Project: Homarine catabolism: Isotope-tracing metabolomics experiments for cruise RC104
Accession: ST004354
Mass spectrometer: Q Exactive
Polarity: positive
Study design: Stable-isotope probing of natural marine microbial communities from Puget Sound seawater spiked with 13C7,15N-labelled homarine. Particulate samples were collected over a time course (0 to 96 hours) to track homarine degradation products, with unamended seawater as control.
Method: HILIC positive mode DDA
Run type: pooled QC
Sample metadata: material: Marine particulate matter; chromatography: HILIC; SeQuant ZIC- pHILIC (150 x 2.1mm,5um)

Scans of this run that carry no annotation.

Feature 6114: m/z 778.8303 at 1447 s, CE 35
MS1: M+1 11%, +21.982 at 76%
128.9537:66 340.8821:9 358.8928:3 446.8465:34 464.8558:3 486.8391:100 504.8500:5

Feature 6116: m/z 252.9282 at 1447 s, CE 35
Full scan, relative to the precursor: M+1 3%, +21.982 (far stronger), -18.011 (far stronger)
128.9537:100 226.9366:6 234.9179:6

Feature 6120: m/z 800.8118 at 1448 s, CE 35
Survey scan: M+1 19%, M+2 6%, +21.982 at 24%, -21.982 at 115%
128.9537:100 552.8107:52

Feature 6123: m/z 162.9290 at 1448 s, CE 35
57.0707:4 62.9825:11 89.0604:6 101.0966:2 105.0340:2 136.9500:100 154.9607:3 162.9292:17

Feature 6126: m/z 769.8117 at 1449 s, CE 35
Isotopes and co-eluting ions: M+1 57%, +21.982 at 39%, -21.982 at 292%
62.9825:2 128.9537:100 552.8109:21 561.8081:2

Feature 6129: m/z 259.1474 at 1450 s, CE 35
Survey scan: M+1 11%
90.0025:9 140.1362:8 167.8855:8 215.1946:100 233.2183:8

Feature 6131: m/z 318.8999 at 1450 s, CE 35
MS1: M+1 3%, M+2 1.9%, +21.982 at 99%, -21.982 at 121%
128.9537:100 215.4426:3 234.9177:5 274.9103:24

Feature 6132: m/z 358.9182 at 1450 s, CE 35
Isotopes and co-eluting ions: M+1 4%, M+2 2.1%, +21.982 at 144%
128.9538:100 234.9179:4 340.8822:13

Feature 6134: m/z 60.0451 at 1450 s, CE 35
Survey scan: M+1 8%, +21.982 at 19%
60.0452:100 60.0815:1

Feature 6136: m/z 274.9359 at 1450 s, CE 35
128.9536:100 234.9178:5

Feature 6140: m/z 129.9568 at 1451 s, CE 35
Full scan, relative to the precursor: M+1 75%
62.9825:17 63.9395:1 63.9863:1 64.0846:1 129.9571:100

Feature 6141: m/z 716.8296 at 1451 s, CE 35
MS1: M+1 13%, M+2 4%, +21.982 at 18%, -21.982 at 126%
62.9825:2 128.9537:100 213.9286:4 340.8822:6 446.8466:26 464.8578:2 486.8391:64 499.8290:7 504.8497:3

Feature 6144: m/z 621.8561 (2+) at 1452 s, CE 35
128.9537:100 413.8604:82 414.3628:4 552.8120:4 658.7751:26 698.7678:30

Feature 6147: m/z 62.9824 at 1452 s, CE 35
59.3604:1 60.4029:2 62.9825:100

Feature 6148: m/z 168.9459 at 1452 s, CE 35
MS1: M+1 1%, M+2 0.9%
128.9537:100

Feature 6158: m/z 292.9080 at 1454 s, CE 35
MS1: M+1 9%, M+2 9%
128.9538:100 226.9367:9 292.9083:21

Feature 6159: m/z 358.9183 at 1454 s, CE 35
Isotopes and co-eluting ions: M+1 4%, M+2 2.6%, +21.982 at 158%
128.9537:100 129.9571:11 274.9103:4 341.8857:5

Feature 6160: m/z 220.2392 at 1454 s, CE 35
95.0496:59 96.0529:43 112.0883:40 141.0004:100 142.0039:57 161.0964:40 191.9292:40 213.1722:38

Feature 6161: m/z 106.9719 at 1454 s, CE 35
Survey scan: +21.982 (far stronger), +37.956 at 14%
54.9991:100 60.0033:86 60.0183:87 61.0541:96 65.9017:93

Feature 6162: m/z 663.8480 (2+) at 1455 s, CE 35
128.9538:82 446.8466:100 447.3484:5 658.7757:5 764.7400:31 800.7593:4

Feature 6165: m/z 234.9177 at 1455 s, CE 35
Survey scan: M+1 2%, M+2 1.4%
128.9537:100

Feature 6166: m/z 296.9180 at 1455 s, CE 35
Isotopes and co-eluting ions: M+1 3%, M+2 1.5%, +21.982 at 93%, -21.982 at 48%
128.9537:100 222.2082:4 234.9182:18

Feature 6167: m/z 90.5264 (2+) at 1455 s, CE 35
54.4549:3 56.5678:3 56.9656:52 60.0452:7 61.0254:3 62.5180:3 63.5330:3 67.5107:23 68.7267:3 68.7846:3 70.0658:5 70.2746:4 72.0451:4 72.0816:100 73.0848:10 74.9759:3 76.5159:22 79.0185:13 85.5211:4 86.9787:3 88.0237:14 98.6894:3 104.1532:3 161.5452:3

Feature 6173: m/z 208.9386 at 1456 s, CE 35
128.9537:100

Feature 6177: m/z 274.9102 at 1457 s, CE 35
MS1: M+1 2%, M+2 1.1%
128.9537:100 234.9180:5 274.9103:7

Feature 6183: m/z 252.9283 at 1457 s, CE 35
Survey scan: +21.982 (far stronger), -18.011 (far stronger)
128.9538:100 226.9368:4 234.9181:8

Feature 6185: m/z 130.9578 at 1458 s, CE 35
59.0442:1 62.9825:15 130.9580:100

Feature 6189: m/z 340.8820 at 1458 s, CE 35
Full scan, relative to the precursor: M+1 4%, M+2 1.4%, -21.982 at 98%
128.9537:100 234.9180:8 340.8823:12

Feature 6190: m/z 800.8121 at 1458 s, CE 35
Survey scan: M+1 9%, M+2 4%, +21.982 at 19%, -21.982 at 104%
128.9537:100 552.8110:53

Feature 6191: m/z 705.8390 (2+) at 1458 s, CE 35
128.9538:71 213.9902:2 214.0035:4 446.8465:12 466.8430:100 467.3450:4 658.7756:7 764.7396:28 800.7587:2 804.7304:3 822.7430:14 870.7036:6 888.7104:2

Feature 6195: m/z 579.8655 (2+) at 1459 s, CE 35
128.9538:100 217.6407:8 393.8646:35 552.8114:2 658.7761:38

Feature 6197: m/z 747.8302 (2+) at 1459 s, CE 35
128.9538:100 499.8290:83 500.3313:5 658.7756:4 764.7396:8 870.7043:42 871.7082:2 888.7151:22

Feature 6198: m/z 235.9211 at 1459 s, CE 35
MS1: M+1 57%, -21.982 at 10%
128.9537:100 129.9571:98

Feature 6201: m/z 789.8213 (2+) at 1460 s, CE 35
128.9537:100 213.8602:2 519.8255:6 764.7397:9 870.7039:19 888.7149:6 910.6963:74 911.6993:4

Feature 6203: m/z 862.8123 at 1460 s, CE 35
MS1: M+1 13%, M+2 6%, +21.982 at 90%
128.9538:100 446.8476:2 552.8113:90

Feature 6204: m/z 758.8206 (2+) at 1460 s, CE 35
128.9537:100 764.7397:9 870.7040:17 888.7152:6 910.6962:70 911.7000:4

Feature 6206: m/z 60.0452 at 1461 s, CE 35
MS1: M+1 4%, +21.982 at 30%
60.0452:100

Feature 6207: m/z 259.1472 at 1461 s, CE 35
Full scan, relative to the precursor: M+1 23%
75.0077:13 92.9448:12 128.9540:45 183.8063:13 187.9520:14 215.9703:31 215.9831:100 230.9512:15 256.9385:14

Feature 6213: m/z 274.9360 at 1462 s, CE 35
128.9537:100 234.9179:5

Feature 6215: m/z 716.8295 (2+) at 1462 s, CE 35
128.9538:85 340.8824:7 358.8925:2 446.8468:42 464.8577:3 486.8393:100 499.8291:29 504.8499:6 764.7407:4 870.7043:27 888.7155:7
